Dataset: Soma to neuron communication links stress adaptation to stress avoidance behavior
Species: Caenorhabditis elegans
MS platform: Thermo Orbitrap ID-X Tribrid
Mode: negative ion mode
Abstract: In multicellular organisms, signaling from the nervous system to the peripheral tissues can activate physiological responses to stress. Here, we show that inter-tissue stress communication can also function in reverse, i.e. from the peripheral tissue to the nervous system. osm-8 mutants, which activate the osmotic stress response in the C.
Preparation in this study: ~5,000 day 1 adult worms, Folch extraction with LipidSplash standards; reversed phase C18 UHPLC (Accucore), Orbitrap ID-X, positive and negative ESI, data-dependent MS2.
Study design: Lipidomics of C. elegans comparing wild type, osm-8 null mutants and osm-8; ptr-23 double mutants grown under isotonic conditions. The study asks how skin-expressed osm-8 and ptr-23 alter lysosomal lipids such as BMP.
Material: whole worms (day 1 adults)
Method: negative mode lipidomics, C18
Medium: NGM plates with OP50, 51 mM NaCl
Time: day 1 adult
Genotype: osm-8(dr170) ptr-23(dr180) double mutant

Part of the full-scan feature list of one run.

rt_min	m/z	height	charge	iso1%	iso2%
19.95	776.010	6.0e4	-	-	-
19.95	325.311	5.0e4	-	-	-
19.95	451.324	5.0e4	-	-	-
19.95	283.274	4.8e4	-	-	-
19.95	469.229	4.4e4	-	-	-
19.98	537.346	1.1e5	-	-	-
19.98	982.817	1.1e5	1	60	-
19.98	978.787	8.9e4	-	-	-
19.98	782.724	7.7e4	-	-	-
19.98	970.781	6.0e4	1	87	-
20.00	1034.814	1.0e5	1	59	-
20.00	399.329	5.4e4	-	-	-
20.03	1008.833	1.4e5	1	74	-
20.05	768.708	1.6e5	-	-	-
20.05	947.790	5.9e4	-	-	-
20.05	270.252	5.0e4	-	-	-
20.05	387.955	4.6e4	-	-	-
20.05	1004.803	4.4e4	-	-	-
20.08	1016.804	1.6e5	1	77	-
20.08	986.708	1.2e5	-	-	-
20.08	468.281	6.5e4	-	-	-
20.08	463.345	5.8e4	-	-	-
20.10	283.256	7.1e4	-	-	-
20.10	403.306	4.4e4	-	-	-
20.13	417.322	1.5e5	-	-	-
20.13	701.593	7.6e4	1	54	-
20.13	966.788	6.0e4	1	72	-
20.13	283.254	4.8e4	-	-	-
20.13	751.645	4.4e4	-	-	-
20.15	996.834	3.3e5	1	64	-
20.15	507.514	2.3e5	-	-	-
20.15	521.530	8.8e4	1	38	-
20.15	299.259	5.8e4	-	-	-
20.15	961.805	5.0e4	-	-	-
20.15	633.655	4.6e4	-	-	-
20.18	389.291	9.7e4	-	-	-
20.18	777.591	4.5e4	1	58	-
20.18	258.106	4.3e4	-	-	-
20.20	968.803	1.0e5	1	71	-
20.20	529.462	4.5e4	-	-	-
20.23	1018.819	1.8e5	1	64	-
20.23	974.708	6.1e4	1	65	-
20.23	893.722	6.1e4	-	-	-
20.26	980.803	3.6e5	1	63	-
20.26	995.822	2.8e5	-	-	-
20.26	752.713	2.0e5	1	46	-
20.26	290.969	1.8e5	-	-	-
20.26	775.612	1.7e5	-	-	-
20.26	285.271	1.4e5	-	-	-
20.28	465.307	4.0e5	-	-	-
20.28	391.288	8.6e4	-	-	-
20.28	1036.829	6.4e4	1	90	-
20.31	1006.818	1.1e5	1	62	-
20.31	924.692	4.5e4	-	-	-
20.33	982.818	2.3e5	-	-	-
20.33	255.236	8.2e4	-	-	-
20.33	314.010	7.9e4	-	-	-
20.33	907.738	7.8e4	-	-	-
20.33	385.314	7.6e4	-	-	-
20.33	283.274	4.7e4	-	-	-
20.36	950.707	7.4e4	-	-	-
20.36	1020.833	6.3e4	1	95	-
20.38	1008.834	2.7e5	1	79	29
20.38	297.047	6.4e4	-	-	-
20.41	983.822	1.5e5	1	32	-
20.41	955.780	6.6e4	1	64	-
20.41	265.947	4.4e4	-	-	-
20.43	1024.828	9.6e4	1	64	-
20.45	964.723	4.8e4	-	-	-
20.47	776.614	1.0e5	-	-	-
20.49	328.025	4.4e4	-	-	-
20.55	1008.835	1.2e5	1	72	-
20.57	535.545	6.1e4	-	-	-
20.59	1063.874	1.9e5	1	70	-
20.59	909.506	1.8e5	-	-	-
20.59	968.547	1.3e5	1	53	-
20.59	463.328	1.2e5	-	-	-
20.59	467.302	6.6e4	-	-	-
20.59	258.023	5.8e4	-	-	-
20.61	949.748	7.2e4	1	66	-
20.61	952.723	5.8e4	1	58	-
20.64	1010.847	6.2e4	1	79	-
20.67	283.256	4.8e4	-	-	-
20.69	932.827	1.3e5	-	-	-
20.71	983.811	9.1e4	1	59	-
20.72	263.940	7.0e4	-	-	-
20.73	937.770	2.7e5	1	67	21
20.77	255.236	6.2e4	-	-	-
20.78	283.255	4.3e4	-	-	-
20.86	916.832	7.4e4	1	66	-
20.86	977.780	4.6e4	1	77	-
20.89	927.764	6.0e4	1	51	-
20.91	960.859	7.5e4	1	62	29
20.94	889.749	4.7e4	1	37	-
20.97	901.749	1.1e5	1	74	-
21.01	965.801	3.6e5	1	68	26
21.03	915.764	9.9e4	1	81	-
21.07	929.780	1.1e5	-	-	-
21.10	903.764	6.7e4	1	78	22
21.13	341.145	4.9e4	-	-	-
